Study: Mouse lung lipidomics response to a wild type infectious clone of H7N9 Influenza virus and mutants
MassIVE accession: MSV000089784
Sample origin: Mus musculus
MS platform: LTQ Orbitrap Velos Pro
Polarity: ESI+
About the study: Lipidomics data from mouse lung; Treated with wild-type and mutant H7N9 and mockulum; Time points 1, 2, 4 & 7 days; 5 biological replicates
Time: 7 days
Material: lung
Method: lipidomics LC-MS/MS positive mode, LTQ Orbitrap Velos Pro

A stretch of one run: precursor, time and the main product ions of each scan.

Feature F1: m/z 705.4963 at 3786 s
peak 184.072 12
peak 327.077 100
peak 453.217 84
peak 579.357 49
peak 705.497 13

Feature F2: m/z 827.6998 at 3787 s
peak 183.962 100
peak 685.813 4
peak 686.672 22
peak 767.636 14
peak 768.620 12
peak 769.643 4
peak 784.546 3
peak 808.791 3
peak 809.738 38

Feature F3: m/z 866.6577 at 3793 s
peak 183.960 100
peak 659.756 5
peak 681.715 43
peak 682.596 5
peak 683.653 5
peak 725.745 5
peak 779.628 5
peak 781.706 3
peak 784.641 10
peak 806.620 18
peak 807.694 35
peak 808.759 6
peak 848.843 10

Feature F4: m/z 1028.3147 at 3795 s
peak 163.060 6
peak 223.062 3
peak 237.078 100
peak 238.079 22
peak 239.074 21
peak 311.097 8

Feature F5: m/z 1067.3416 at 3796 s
peak 417.278 47
peak 757.608 40
peak 785.406 42
peak 838.673 22
peak 864.003 23
peak 897.009 17
peak 964.990 17
peak 982.765 16
peak 1004.912 19
peak 1006.063 19
peak 1007.126 43
peak 1011.816 22
peak 1049.131 100
peak 1050.117 70

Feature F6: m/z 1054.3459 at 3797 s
peak 355.141 14
peak 429.120 19
peak 503.107 13
peak 755.153 15
peak 849.811 15
peak 937.655 14
peak 976.555 18
peak 977.313 100
peak 993.987 30
peak 995.031 17
peak 996.358 25
peak 1017.733 17
peak 1036.053 48
peak 1037.002 39

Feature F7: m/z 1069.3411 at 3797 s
peak 418.410 35
peak 661.601 24
peak 758.657 35
peak 861.715 24
peak 913.085 27
peak 922.371 24
peak 947.117 29
peak 956.280 33
peak 981.301 24
peak 1007.235 33
peak 1008.959 32
peak 1013.958 24
peak 1050.997 82
peak 1052.181 100

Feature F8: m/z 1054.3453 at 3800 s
peak 281.148 16
peak 355.333 25
peak 827.739 15
peak 842.615 15
peak 898.083 16
peak 924.576 18
peak 932.410 14
peak 968.063 20
peak 979.392 56
peak 980.452 14
peak 996.108 46
peak 998.056 32
peak 1038.019 100
peak 1039.031 57

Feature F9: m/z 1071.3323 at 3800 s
peak 266.959 36
peak 281.080 38
peak 341.055 33
peak 342.056 30
peak 355.106 67
peak 356.129 42
peak 371.177 73
peak 372.172 71
peak 430.103 40
peak 445.179 100
peak 446.177 54
peak 1010.867 46
peak 1052.925 40
peak 1054.005 67

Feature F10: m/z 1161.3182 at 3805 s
peak 269.136 41
peak 341.048 44
peak 344.107 38
peak 356.085 55
peak 371.084 44
peak 431.215 38
peak 836.021 51
peak 846.158 41
peak 1101.057 100
peak 1102.003 36
peak 1103.172 52
peak 1111.891 38
peak 1126.308 83
peak 1143.274 79

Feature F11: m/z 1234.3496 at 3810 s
peak 503.159 16
peak 665.040 17
peak 758.870 18
peak 897.854 17
peak 946.120 17
peak 992.048 19
peak 1039.799 20
peak 1146.942 16
peak 1185.382 28
peak 1190.764 23
peak 1199.645 47
peak 1202.821 15
peak 1216.084 100
peak 1216.830 24

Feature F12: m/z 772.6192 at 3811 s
peak 184.042 83
peak 367.379 10
peak 378.276 24
peak 381.428 7
peak 390.296 23
peak 392.321 25
peak 395.388 11
peak 406.336 23
peak 631.671 100
peak 712.657 36
peak 713.575 47
peak 729.571 17
peak 753.821 8
peak 754.762 37
